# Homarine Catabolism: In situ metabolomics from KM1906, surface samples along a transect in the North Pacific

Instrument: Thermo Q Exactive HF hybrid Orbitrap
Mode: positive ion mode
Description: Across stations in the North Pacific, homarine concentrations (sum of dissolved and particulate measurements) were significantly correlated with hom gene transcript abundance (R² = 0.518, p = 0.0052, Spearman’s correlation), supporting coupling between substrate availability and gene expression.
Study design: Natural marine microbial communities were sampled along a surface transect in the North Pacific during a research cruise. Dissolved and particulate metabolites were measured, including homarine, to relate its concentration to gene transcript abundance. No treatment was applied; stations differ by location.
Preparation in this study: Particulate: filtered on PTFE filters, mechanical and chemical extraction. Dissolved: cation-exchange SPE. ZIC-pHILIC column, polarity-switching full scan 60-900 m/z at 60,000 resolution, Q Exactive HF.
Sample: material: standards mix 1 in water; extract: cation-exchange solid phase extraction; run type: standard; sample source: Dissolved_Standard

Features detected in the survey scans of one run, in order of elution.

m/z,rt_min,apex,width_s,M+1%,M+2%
275.928,10.42,2.6e4,13,-,-
384.020,10.42,2.6e4,13,-,-
127.039,10.42,2.2e4,18,-,-
68.050,10.42,1.9e4,12,-,-
116.053,10.42,1.7e4,15,-,-
96.045,10.43,1.0e5,39,-,-
181.029,10.43,3.2e4,21,-,-
382.877,10.43,2.9e4,42,-,-
258.064,10.43,1.6e4,16,-,-
168.946,10.45,7.4e4,43,-,-
97.029,10.45,3.3e4,22,-,-
180.978,10.45,1.8e4,17,-,-
140.107,10.45,1.7e4,23,-,-
98.061,10.46,8.4e4,21,-,-
452.049,10.46,4.3e4,14,-,-
290.269,10.46,3.8e4,61,-,-
140.002,10.46,2.4e4,16,-,-
338.870,10.46,2.1e4,23,-,-
140.144,10.46,1.8e4,33,-,-
241.004,10.46,1.8e4,12,-,-
203.103,10.46,1.7e4,9,-,-
85.029,10.48,3.4e4,10,-,-
288.290,10.48,2.7e4,40,-,-
251.985,10.48,1.8e4,32,-,-
469.939,10.48,1.8e4,5,-,-
212.212,10.48,1.8e4,13,-,-
73.065,10.48,1.7e4,22,-,-
97.017,10.50,6.4e4,69,-,-
391.175,10.50,4.7e4,18,-,-
244.099,10.50,3.7e4,23,-,-
136.950,10.50,1.7e4,19,-,-
72.045,10.51,4.6e4,14,-,-
280.046,10.51,2.7e4,20,-,-
80.948,10.51,2.1e4,17,-,-
205.056,10.51,2.1e4,22,-,-
181.084,10.51,1.9e4,17,-,-
218.043,10.53,6.6e4,21,-,-
198.043,10.53,3.7e4,13,-,-
309.986,10.53,2.2e4,16,-,-
203.066,10.53,2.1e4,13,-,-
